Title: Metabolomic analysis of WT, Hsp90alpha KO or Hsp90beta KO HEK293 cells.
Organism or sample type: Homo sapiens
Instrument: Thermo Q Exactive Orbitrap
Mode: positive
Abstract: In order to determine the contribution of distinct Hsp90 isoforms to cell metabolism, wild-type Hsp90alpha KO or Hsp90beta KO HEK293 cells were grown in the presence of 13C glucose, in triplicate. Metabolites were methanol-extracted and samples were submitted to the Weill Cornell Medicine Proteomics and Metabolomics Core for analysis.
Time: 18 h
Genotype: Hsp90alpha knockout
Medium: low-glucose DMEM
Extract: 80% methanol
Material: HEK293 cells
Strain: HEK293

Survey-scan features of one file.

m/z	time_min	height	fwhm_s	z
395.160	10.84	5.0e5	15	-
572.186	10.84	4.8e5	7	-
531.136	10.86	1.2e6	12	1
98.984	10.86	5.4e5	7	-
367.139	10.88	2.4e8	15	1
733.271	10.88	1.2e6	7	1
641.737	10.88	7.2e5	6	2
110.285	10.88	4.9e5	12	-
550.205	10.90	1.0e7	8	1
114.091	10.90	1.1e6	399	-
166.027	10.90	6.5e5	25	-
83.060	10.92	2.7e6	15	1
367.163	10.92	1.7e6	13	-
348.070	10.92	1.4e6	15	-
98.984	10.92	7.5e5	14	-
184.073	10.94	7.8e8	20	1
125.000	10.94	1.7e6	19	-
367.120	10.94	1.5e6	12	-
91.783	10.94	4.8e5	14	-
185.071	10.96	2.6e6	21	1
367.108	10.96	5.4e5	15	-
184.062	10.98	2.1e6	15	-
122.096	10.98	6.0e5	229	-
857.288	10.98	4.1e5	7	-
184.080	10.99	4.0e6	19	-
184.089	10.99	9.7e5	12	-
428.179	11.01	1.4e6	11	1
184.057	11.01	6.0e5	16	-
674.223	11.01	5.3e5	11	1
339.108	11.03	5.0e6	13	1
156.042	11.03	3.7e6	15	1
163.133	11.03	2.0e6	30	-
492.160	11.03	1.6e6	18	-
184.065	11.05	4.4e6	16	-
150.067	11.05	1.1e6	6	-
308.091	11.07	1.1e8	16	1
132.077	11.07	1.4e6	11	-
179.049	11.07	9.7e5	18	-
491.157	11.09	9.7e6	16	-
615.174	11.09	3.1e6	14	1
245.113	11.09	8.4e5	15	-
798.240	11.09	8.0e5	12	1
132.056	11.09	4.6e5	4	-
151.070	11.09	4.2e5	5	-
130.159	11.11	3.4e6	35	-
308.076	11.11	6.5e5	13	-
83.060	11.13	2.8e6	15	-
84.044	11.13	1.6e6	5	-
102.055	11.13	1.4e6	5	-
102.128	11.15	5.3e6	15	-
637.156	11.19	4.1e5	16	1
513.139	11.21	1.1e6	22	1
84.044	11.23	4.6e6	6	1
148.060	11.25	3.5e8	13	1
130.050	11.25	5.7e7	14	1
149.064	11.25	3.2e7	13	-
102.055	11.25	4.8e6	12	1
131.034	11.25	7.6e5	13	-
102.128	11.27	5.8e6	7	-
171.076	11.27	4.5e6	14	1
156.077	11.27	3.0e6	13	-
162.076	11.27	1.5e6	5	-
152.074	11.27	1.3e6	14	1
477.160	11.27	6.6e5	15	-
295.113	11.27	5.0e5	16	1
262.050	11.29	1.8e6	21	1
441.148	11.29	1.2e6	13	1
148.052	11.29	9.4e5	13	-
601.178	11.29	6.1e5	15	1
435.127	11.29	4.8e5	11	1
288.074	11.31	9.4e5	14	-
231.097	11.31	8.6e5	15	-
294.094	11.33	3.0e6	14	1
134.045	11.35	1.4e6	5	-
132.102	11.35	9.7e5	38	-
162.076	11.37	2.5e6	14	1
83.060	11.37	2.2e6	14	-
330.073	11.42	2.6e6	25	1
163.133	11.42	2.0e6	170	-
118.086	11.42	7.2e5	19	1
768.122	11.42	4.9e5	15	1
156.077	11.46	3.3e6	36	-
285.119	11.46	9.3e5	14	1
102.055	11.50	1.3e6	5	-
81.045	11.50	8.4e5	23	-
134.045	11.52	1.3e7	15	1
184.066	11.52	5.4e5	11	-
88.039	11.52	5.1e5	14	1
304.114	11.52	4.4e5	13	-
219.097	11.56	5.8e5	13	1
380.129	11.56	4.6e5	12	1
485.129	11.58	1.3e6	13	1
609.146	11.58	7.7e5	12	1
249.108	11.58	6.9e5	12	1
144.066	11.58	4.2e5	25	-
255.058	11.58	4.2e5	13	1
102.128	11.60	5.5e6	17	-
130.159	11.60	3.4e6	25	-
147.076	11.60	2.7e6	31	-
449.116	11.60	1.5e6	13	1
